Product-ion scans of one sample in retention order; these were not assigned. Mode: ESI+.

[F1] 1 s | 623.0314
125.992=60
204.975=41
245.937=52
247.932=39
269.937=64
274.931=43
287.946=59
289.943=94
290.926=55
291.939=64
292.921=41
309.953=40
311.947=54
329.960=56
331.955=160
333.951=52
351.961=123
352.950=48
353.953=71
373.963=54
391.976=46
393.971=287
395.967=60
413.977=180
414.967=38
415.970=147
455.988=252
457.985=82
475.995=293
477.988=427
478.992=53
540.007=999
541.009=133
558.019=347
559.027=42
623.034=682

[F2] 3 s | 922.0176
375.207=14
459.789=19
677.953=16
789.991=44
922.019=999

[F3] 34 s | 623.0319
125.991=55
245.940=39
269.938=41
289.941=67
290.926=61
291.933=33
292.919=35
329.954=70
331.956=156
333.949=45
349.957=37
351.961=109
352.945=36
353.955=58
373.960=43
393.972=234
395.950=42
411.981=45
413.976=139
415.975=126
416.957=33
455.984=207
457.985=60
475.992=224
477.991=417
478.988=58
539.868=34
540.006=999
541.008=165
558.019=343
623.033=949

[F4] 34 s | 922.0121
104.115=33
105.108=37
162.964=35
170.041=40
258.113=96
280.092=137
296.048=79
621.942=34
628.900=36
657.559=34
684.976=35
858.429=34
922.014=999

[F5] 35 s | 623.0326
125.992=40
204.976=60
248.978=38
274.931=52
287.950=63
289.943=85
290.927=37
291.939=62
309.953=45
311.944=43
329.956=45
331.954=153
333.948=45
336.950=37
351.962=112
352.950=52
353.959=78
371.969=38
373.964=53
391.974=45
393.970=247
395.964=40
411.980=46
413.974=153
415.974=155
416.973=36
455.986=209
457.978=50
475.994=271
477.989=330
478.980=44
540.005=999
541.011=141
558.016=361
559.020=51
623.032=891

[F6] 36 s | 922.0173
175.119=54
195.069=36
222.033=33
258.108=84
280.091=112
296.069=113
297.061=34
677.979=45
789.997=51
922.010=999

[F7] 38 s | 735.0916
101.039=36
104.105=74
113.921=45
114.067=999
115.071=154
152.067=42
153.104=36
181.020=36
221.018=50
258.092=51
280.090=47
296.072=55
384.928=38
622.034=259

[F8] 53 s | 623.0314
125.991=35
204.970=34
269.938=44
287.946=34
289.943=82
290.926=56
291.942=62
329.961=42
331.954=117
333.949=42
351.959=96
353.957=36
373.963=52
391.977=38
393.969=228
395.967=54
411.988=34
413.976=147
415.970=126
455.986=220
457.982=81
475.993=219
476.999=36
477.989=399
478.977=58
540.006=999
541.012=117
558.016=335
559.018=49
623.033=909

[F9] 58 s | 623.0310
125.992=40
245.939=38
247.932=38
269.938=45
274.926=32
287.949=50
289.942=82
290.925=46
291.941=41
311.949=34
329.954=48
331.952=151
333.948=33
349.965=34
351.958=114
352.943=39
353.949=59
373.965=41
391.974=39
393.970=254
395.965=47
413.976=156
415.973=141
455.986=193
457.985=64
475.995=218
477.990=400
478.981=47
540.005=999
541.012=127
558.015=371
559.019=43
623.032=849

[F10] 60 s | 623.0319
125.993=34
274.933=34
287.947=50
289.942=76
290.927=41
291.938=42
292.925=31
309.952=41
329.955=41
331.951=163
333.950=35
349.960=40
351.958=95
352.938=32
353.959=52
373.965=47
391.974=33
393.970=237
395.969=41
413.976=151
415.972=146
455.988=232
457.982=65
475.994=237
477.988=369
478.986=49
539.868=38
540.006=999
541.009=133
558.017=334
559.026=34
623.033=890

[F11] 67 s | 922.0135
296.993=15
301.933=22
313.008=15
333.129=23
677.947=15
764.490=17
789.979=28
922.015=999

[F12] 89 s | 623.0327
125.991=36
204.973=35
245.938=48
269.937=40
287.945=45
289.941=89
290.929=60
291.937=39
329.954=56
331.953=152
333.948=49
351.961=85
353.953=67
373.968=52
391.970=33
393.972=276
395.967=48
413.977=179
415.973=123
416.957=36
455.987=182
457.982=58
475.992=264
477.990=369
478.991=62
539.871=50
540.006=999
541.007=109
558.016=348
559.023=48
623.032=938

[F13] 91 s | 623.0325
125.993=35
269.935=43
287.944=45
289.944=70
290.927=32
291.936=36
309.951=34
311.948=33
329.956=47
331.953=133
333.946=33
351.960=94
353.954=40
373.965=47
391.971=33
393.971=227
395.965=36
411.980=33
413.972=136
415.971=146
455.988=208
457.982=61
475.993=227
477.991=355
478.988=48
540.006=999
541.007=119
558.019=348
559.023=46
623.032=843

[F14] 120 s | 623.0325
125.991=39
204.973=38
267.936=35
269.936=44
274.934=38
287.946=54
289.941=69
290.928=47
291.935=46
311.947=41
329.960=54
331.954=135
333.947=41
349.964=33
351.960=87
353.956=42
373.959=44
393.969=214
395.963=41
413.975=154
415.971=132
416.958=41
455.985=206
457.984=77
475.993=230
477.987=413
478.979=51
540.005=999
541.011=120
558.017=354
559.024=35
623.032=814

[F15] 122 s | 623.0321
125.992=41
204.973=38
247.933=36
248.981=32
269.940=41
287.946=59
289.943=113
290.926=60
291.937=45
309.950=39
311.948=32
329.958=36
331.953=149
333.949=39
351.958=86
352.946=42
353.955=57
373.964=51
393.971=257
395.965=42
413.974=160
415.971=153
455.988=205
457.983=73
475.993=270
477.990=422
478.996=55
540.006=999
541.012=168
558.017=335
559.025=40
623.032=899

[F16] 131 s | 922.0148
106.031=16
205.052=16
502.082=19
677.958=27
735.744=16
789.979=23
922.016=999

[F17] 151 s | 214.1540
98.054=63
100.079=51
114.067=551
115.057=61
123.059=61
126.131=68
134.074=54
140.049=88
141.055=56
160.062=62
167.057=100
168.042=52
185.072=999
186.077=92
189.064=69
197.073=50

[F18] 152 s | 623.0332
125.992=46
204.973=35
245.935=45
269.936=50
274.929=37
287.948=42
289.942=99
290.926=50
291.938=52
292.923=34
309.950=40
329.957=38
331.955=133
333.947=38
351.960=93
352.946=34
353.957=59
371.971=42
373.963=36
391.974=45
393.971=279
395.969=42
411.985=36
413.976=178
415.970=190
416.960=50
455.986=223
457.988=66
475.993=245
477.989=394
478.984=50
540.006=999
541.009=129
558.017=330
559.014=40
623.030=964

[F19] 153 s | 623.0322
125.992=45
245.935=36
247.934=35
269.935=43
287.945=44
289.945=97
290.923=34
291.936=50
309.954=37
329.956=56
331.954=159
333.945=36
349.964=34
351.961=95
352.947=37
353.956=54
371.963=35
373.966=46
391.976=39
393.969=247
395.964=41
413.977=183
415.972=161
455.988=202
457.985=56
475.995=214
477.989=386
478.983=55
540.005=999
541.013=111
558.019=374
559.024=41
623.032=898

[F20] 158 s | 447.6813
129.102=48
152.073=41
156.007=39
163.074=65
169.076=999
170.078=165
171.045=36
186.022=37
193.067=44
201.105=37
203.112=33
204.039=119
209.089=55
217.104=40
241.078=35
252.096=35
266.112=42
273.087=37
279.079=73
279.101=60
280.088=54
294.076=36
301.130=41
307.078=33
331.097=36
332.190=37
335.170=34
337.189=36
337.214=35
347.156=34
387.183=40
391.169=35
445.182=35

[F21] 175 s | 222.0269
105.060=61
106.062=39
117.071=71
123.002=72
123.051=77
124.013=40
125.014=132
131.089=41
136.075=37
138.055=38
141.082=41
149.115=47
151.027=45
154.086=48
158.977=702
159.982=144
160.937=64
160.973=999
161.971=78
162.968=123
163.032=51
163.142=42
165.054=38
177.107=44
179.074=52
181.033=37
189.006=62
190.121=75
194.079=40
207.043=37
207.064=48
215.009=36

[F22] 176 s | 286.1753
103.053=50
112.107=62
114.034=49
114.066=999
115.070=134
116.051=48
130.062=49
131.049=76
140.076=75
141.138=51
152.060=51
153.086=58
158.017=49
170.059=215
181.033=50
186.085=48
191.035=52
196.103=50
196.135=70
199.101=54
222.143=64
224.126=52
226.158=54
229.134=61
236.146=96
254.158=60
256.163=59
268.959=125
268.986=104
269.975=59
270.058=64
270.932=67
270.960=91
280.033=51
280.960=56
284.163=93

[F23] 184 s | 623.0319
125.991=47
204.975=36
269.936=57
287.944=55
289.945=73
290.930=55
291.942=39
311.950=34
329.959=41
331.953=119
333.945=39
349.965=42
351.958=112
352.943=44
353.957=59
373.964=44
393.972=241
395.962=43
413.976=182
414.975=37
415.972=165
416.965=32
455.987=235
457.979=64
475.994=256
477.989=434
478.989=49
496.005=33
540.006=999
541.010=131
558.019=373
559.017=37
602.014=34
623.033=891

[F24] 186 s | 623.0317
269.938=46
287.945=39
289.944=84
291.935=45
309.952=36
329.959=41
331.952=124
333.950=49
351.962=75
353.957=50
373.964=59
391.974=39
393.970=256
395.967=44
413.977=172
415.971=150
455.987=223
457.985=70
475.994=289
477.990=459
478.978=56
540.005=976
541.007=110
558.020=306
559.014=57
623.034=999

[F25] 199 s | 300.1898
111.043=52
112.056=35
114.068=999
123.046=50
132.019=35
136.075=38
139.111=44
152.108=80
155.069=54
158.064=36
163.118=45
170.061=34
173.109=43
182.077=35
182.097=46
198.080=109
206.161=47
208.097=34
209.096=47
213.070=48
222.160=35
226.073=74
228.070=35
233.125=37
236.105=40
240.091=80
241.095=170
242.102=84
250.151=119
252.166=51
253.087=37
255.108=52
256.097=93
257.099=37
267.173=37
270.183=249

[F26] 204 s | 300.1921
98.094=58
99.002=63
112.043=53
114.068=999
122.062=56
128.062=65
134.065=101
136.081=61
139.075=58
140.075=62
149.049=63
152.089=110
154.035=59
155.084=72
161.080=53
166.027=55
180.141=64
185.093=125
186.089=110
189.083=55
225.066=104
225.092=60
227.088=57
229.134=61
238.154=55
240.180=77
241.094=58
253.161=70
255.092=76
257.075=100
257.146=57
268.213=73
271.208=53
282.100=60
284.186=60
298.188=70

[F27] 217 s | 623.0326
245.934=45
247.930=32
287.946=46
289.945=58
290.929=46
291.941=46
309.950=31
311.947=40
329.956=47
331.954=89
333.945=37
351.961=105
352.944=39
353.956=49
373.968=54
391.976=36
393.971=245
395.963=49
413.978=165
415.974=147
416.958=32
455.986=240
457.985=50
475.993=238
477.988=407
478.972=46
540.007=999
541.008=124
558.015=346
559.024=48
623.033=924

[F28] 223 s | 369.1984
98.059=90
103.058=54
108.087=52
114.079=65
114.125=57
148.090=61
152.071=568
153.074=65
166.088=129
175.037=52
180.104=109
181.120=60
194.082=999
195.045=65
195.086=123
200.166=74
212.088=258
213.088=56
215.934=52
220.132=52
232.059=72
235.136=53
251.080=69
256.993=68
270.977=54
273.111=54
276.085=59
282.106=53
292.200=74
295.157=59
308.191=62
331.093=72
339.072=52
349.164=54
367.193=97
367.219=95

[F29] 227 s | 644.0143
152.110=55
157.110=58
185.118=53
205.166=60
211.091=69
211.148=59
227.184=54
233.165=55
269.227=66
309.148=74
313.107=57
314.225=54
326.152=63
327.164=62
331.064=53
333.144=61
343.145=60
346.145=61
370.187=69
421.717=52
462.277=88
520.227=56
521.283=58
525.243=51
527.261=69
554.247=999
555.191=70
555.235=202
555.276=133
556.245=207
572.180=89
572.247=312
573.255=73
594.136=53
607.279=51
609.257=66

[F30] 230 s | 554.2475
99.083=43
114.113=45
120.083=47
127.093=43
147.971=46
148.006=149
157.108=55
164.079=51
208.114=44
225.038=44
241.158=55
254.177=48
257.080=43
268.153=48
274.141=57
295.165=128
335.247=59
338.219=42
374.153=54
376.246=53
383.277=52
401.302=48
411.249=86
429.212=53
429.248=138
459.302=113
477.316=112
500.197=76
501.203=64
518.146=44
518.231=110
519.225=64
536.166=43
536.243=178
552.248=49
554.249=999

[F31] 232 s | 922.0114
121.085=26
125.073=23
141.106=22
162.056=22
204.096=21
210.107=20
283.176=22
409.138=21
451.217=24
473.238=20
538.137=24
543.183=22
548.552=23
560.262=33
569.270=19
624.350=19
667.085=19
677.981=24
679.349=19
723.259=20
789.958=28
913.400=19
922.010=999

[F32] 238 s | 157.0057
111.002=107
112.981=35
113.004=79
114.997=86
116.000=40
129.013=152
130.068=66
131.003=44
136.932=35
138.943=37
138.999=999
139.998=68
140.996=468

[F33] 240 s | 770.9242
227.142=23
253.159=31
259.145=76
317.227=20
335.235=226
336.242=50
353.243=84
371.255=32
378.169=36
460.249=322
461.257=89
462.242=33
478.260=581
479.262=161
480.263=51
496.271=999
497.275=292
498.276=109
499.268=20
514.282=497
515.286=155
516.288=39

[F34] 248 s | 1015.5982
319.239=26
337.252=156
338.256=49
462.266=999
463.269=307
464.274=138
465.274=37
480.276=388
481.281=123
482.279=39
498.288=203
499.291=59
500.289=21
516.298=73
517.302=24

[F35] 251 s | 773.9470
319.241=28
337.251=145
338.255=38
462.266=999
463.269=296
464.268=83
480.276=426
481.280=135
482.275=35
498.287=283
499.290=85
500.288=28
516.298=108
517.298=28

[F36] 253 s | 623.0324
269.935=38
287.948=39
289.942=67
290.926=46
291.937=42
329.954=34
331.952=131
351.958=71
352.943=37
353.955=44
373.966=42
391.972=35
393.971=249
395.966=47
413.977=159
415.969=145
455.986=208
457.984=62
475.992=223
477.988=382
478.986=43
540.006=999
541.008=115
558.016=327
559.019=46
623.031=931

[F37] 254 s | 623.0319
125.991=39
269.936=37
287.946=40
289.942=81
290.925=45
291.935=40
329.958=41
331.954=119
333.952=38
351.958=89
352.945=37
353.955=47
393.970=206
395.965=46
413.978=150
415.971=136
455.987=205
457.981=64
475.994=232
477.988=392
478.982=44
540.005=999
541.009=141
558.016=338
559.022=44
623.032=930

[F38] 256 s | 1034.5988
319.240=21
337.251=138
338.255=42
462.266=999
463.269=327
464.267=97
480.276=503
481.279=158
482.278=53
498.287=298
499.290=98
500.288=33
516.298=119
517.301=37
1031.595=48
1032.599=31

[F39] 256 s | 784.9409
319.239=29
337.253=148
338.256=39
395.252=42
413.260=79
414.266=25
462.266=977
463.268=243
464.272=115
465.265=25
480.276=427
481.283=171
482.270=34
484.243=47
498.287=220
499.295=74
502.261=105
503.268=32
516.301=72
517.295=30
520.272=225
521.273=73
538.281=999
539.284=317
540.282=98
541.275=21

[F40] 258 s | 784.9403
319.241=35
337.253=171
338.259=40
352.149=26
395.252=50
413.262=75
462.144=29
462.266=862
463.267=266
464.270=84
465.273=21
480.164=20
480.276=443
481.283=104
482.286=37
484.253=46
498.283=214
499.292=85
500.295=22
502.262=80
503.264=52
516.297=57
520.274=192
521.265=62
522.260=31
538.281=999
539.281=263
540.285=117
541.285=34
554.241=22

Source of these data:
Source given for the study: animalia
Acquired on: maXis
Preparation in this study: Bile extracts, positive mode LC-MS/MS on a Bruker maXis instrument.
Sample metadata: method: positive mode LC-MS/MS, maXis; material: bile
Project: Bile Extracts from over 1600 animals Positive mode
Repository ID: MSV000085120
